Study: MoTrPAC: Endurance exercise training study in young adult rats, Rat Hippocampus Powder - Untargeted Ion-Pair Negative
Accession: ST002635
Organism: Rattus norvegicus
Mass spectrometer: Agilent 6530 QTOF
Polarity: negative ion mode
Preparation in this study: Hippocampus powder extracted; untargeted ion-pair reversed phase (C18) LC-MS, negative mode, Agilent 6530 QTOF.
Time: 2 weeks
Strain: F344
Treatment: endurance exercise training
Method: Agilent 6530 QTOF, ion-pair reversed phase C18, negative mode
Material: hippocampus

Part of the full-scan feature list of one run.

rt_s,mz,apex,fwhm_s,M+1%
9,214.181,1.1e3,22,-
14,734.902,1.1e3,8,-
18,59.015,4.3e3,6,-
18,310.202,2.7e3,6,-
20,622.972,1.2e3,18,-
23,392.966,1.1e3,12,-
23,574.952,1.1e3,8,-
24,634.883,1.2e3,10,-
24,716.935,1.0e3,12,-
27,616.935,1.2e3,9,-
28,708.886,1.2e3,9,-
28,640.946,1.1e3,19,-
28,432.952,1.1e3,15,-
28,614.922,1.1e3,30,-
30,374.993,1.2e3,24,-
31,610.908,1.1e3,35,-
36,698.941,1.1e3,24,-
37,574.950,1.2e3,9,-
37,576.938,1.0e3,33,-
38,658.937,1.0e3,42,-
42,440.970,1.1e3,24,-
45,574.954,1.1e3,7,-
46,558.963,1.3e3,17,-
50,616.931,1.3e3,8,-
50,522.972,1.1e3,21,-
54,712.875,9.9e2,14,-
55,622.973,1.1e3,18,-
60,742.967,4.1e3,4,-
60,864.966,3.6e3,12,-
60,602.977,3.6e3,4,-
60,1044.954,3.3e3,10,-
60,562.988,3.0e3,4,-
60,684.983,2.5e3,11,-
60,722.965,2.4e3,4,-
60,1037.932,2.1e3,20,-
61,836.921,2.0e3,5,-
63,840.973,4.2e3,11,-
64,381.020,4.6e3,6,-
64,1132.913,4.0e3,8,51
64,1050.912,3.9e3,11,-
64,481.001,3.8e3,4,-
64,1116.939,3.7e3,6,-
64,1052.913,3.5e3,6,-
64,968.912,3.2e3,5,-
65,870.929,4.0e3,5,-
65,283.041,3.6e3,4,-
65,496.976,3.2e3,6,-
65,396.996,3.1e3,7,-
65,690.939,2.7e3,6,-
65,774.944,2.7e3,7,-
65,592.960,2.6e3,6,-
65,956.007,2.3e3,9,-
65,578.980,2.1e3,5,-
65,1120.946,1.6e3,7,-
66,1080.898,4.8e3,7,-
66,1065.921,4.8e3,6,-
66,1074.409,4.7e3,5,-
66,983.918,4.3e3,5,-
66,1146.924,4.3e3,6,108
66,1195.910,4.2e3,9,-
66,1064.922,4.2e3,7,-
66,1097.874,3.8e3,6,-
66,942.845,3.7e3,6,-
66,1131.392,3.5e3,6,-
66,1171.391,3.5e3,8,-
66,1031.910,3.5e3,6,85
66,1015.927,3.3e3,9,-
66,1137.881,3.3e3,7,-
66,1122.404,3.2e3,8,105
66,982.915,3.2e3,6,-
66,1048.937,3.0e3,9,-
66,998.894,2.9e3,5,-
66,1096.880,2.8e3,10,-
66,1155.414,2.8e3,8,107
66,1066.417,2.8e3,9,-
66,1198.938,2.6e3,7,-
66,536.948,2.6e3,9,-
66,1106.424,2.6e3,7,-
66,1196.416,2.6e3,6,225
66,299.015,2.5e3,6,-
66,1130.394,2.5e3,5,-
66,1047.886,2.5e3,6,-
66,1114.415,2.4e3,6,-
66,846.865,2.4e3,6,-
66,701.037,2.2e3,7,-
66,365.048,2.1e3,4,-
66,967.943,2.1e3,6,-
66,495.981,2.0e3,6,-
66,896.997,2.0e3,7,-
66,1194.879,1.8e3,9,-
66,783.045,1.8e3,6,-
66,1061.922,1.7e3,11,-
67,846.998,4.5e3,6,-
67,1023.916,4.3e3,6,-
67,254.979,4.3e3,6,-
67,1016.931,4.2e3,6,63
67,1172.392,4.2e3,6,-
67,354.959,4.1e3,8,-
67,1041.889,4.1e3,5,-
67,1039.895,4.0e3,5,-
67,1048.877,3.9e3,6,-
67,1180.383,3.8e3,6,122
67,999.889,3.8e3,5,-
67,1026.982,3.7e3,6,-
67,1033.908,3.7e3,8,-
67,1097.934,3.6e3,6,-
67,1073.408,3.5e3,5,-
67,1163.405,3.2e3,6,193
67,1124.831,3.1e3,6,-
67,1081.398,2.9e3,5,-
67,1099.929,2.9e3,10,-
67,158.997,2.8e3,7,-
67,1115.417,2.8e3,6,163
67,950.894,2.7e3,6,-
67,1090.392,2.6e3,6,-
67,978.998,2.6e3,7,-
67,241.004,2.5e3,6,-
67,469.049,2.5e3,6,-
67,749.017,2.5e3,6,-
67,941.909,2.4e3,4,-
67,799.016,2.4e3,7,-
67,934.919,2.4e3,9,-
67,748.885,2.4e3,4,-
67,1148.419,2.4e3,9,-
67,1094.910,2.2e3,4,-
67,486.028,2.1e3,6,-
67,881.024,2.1e3,7,-
67,1017.431,2.0e3,6,131
67,1125.955,2.0e3,8,-
67,227.110,1.7e3,7,-
67,1181.439,1.6e3,9,-
67,1034.027,1.6e3,6,-
67,586.010,1.5e3,8,-
73,361.138,3.2e3,4,-
73,242.080,3.2e3,3,-
73,127.052,2.1e3,5,-
73,573.219,1.6e3,5,-
74,125.011,3.1e3,9,-
74,778.137,2.7e3,5,-
74,794.110,2.6e3,4,-
74,316.116,2.5e3,5,-
74,528.107,2.1e3,4,-
74,743.159,1.3e3,4,-
75,1103.295,4.5e3,4,-
75,383.110,3.5e3,5,-
75,1009.177,3.4e3,4,-
75,660.156,2.7e3,4,-
75,459.140,2.7e3,5,-
75,723.184,1.3e3,4,-
75,760.151,1.2e3,4,-
76,374.037,4.0e3,4,-
76,394.106,1.8e3,4,-
76,464.080,1.3e3,4,-
77,595.148,4.7e3,4,-
77,726.217,3.4e3,4,-
78,601.201,3.6e3,5,-
78,1073.393,3.3e3,5,44
78,466.124,3.2e3,6,-
78,126.004,3.1e3,8,-
78,364.093,2.9e3,7,-
78,470.132,2.2e3,4,-
78,863.343,1.4e3,4,-
78,857.286,1.1e3,3,-
78,1188.574,1.0e3,6,-
79,1041.493,4.8e3,4,51
79,472.177,1.3e3,5,-
79,800.411,1.2e3,4,-
79,1057.421,1.2e3,4,-
80,407.201,3.2e3,5,-
80,1079.448,2.8e3,5,39
80,669.340,2.2e3,5,-
80,276.131,2.0e3,4,-
80,1193.616,1.7e3,4,-
80,869.396,1.2e3,4,-
80,664.214,1.1e3,5,-
81,1045.011,3.8e3,7,28
81,589.262,3.0e3,4,-
81,561.224,1.9e3,4,-
81,676.321,1.5e3,4,-
81,277.060,1.4e3,4,-
81,686.237,1.2e3,5,-
81,670.265,1.2e3,5,-
82,283.114,3.1e3,4,-
82,452.137,1.9e3,4,-
82,796.284,1.2e3,5,-
83,307.074,2.6e3,4,-
84,454.145,3.4e3,6,-
84,1050.322,2.3e3,4,-
84,265.027,1.2e3,6,-
84,196.029,1.1e3,8,-
85,506.144,4.1e3,7,-
85,242.080,3.2e3,7,-
85,830.229,3.0e3,9,27
85,1102.318,2.9e3,3,-
85,689.210,2.6e3,7,-
85,694.139,2.4e3,4,-
85,1082.249,2.3e3,5,-
85,553.122,2.1e3,3,-
85,758.166,2.1e3,5,-
85,617.148,2.0e3,4,-
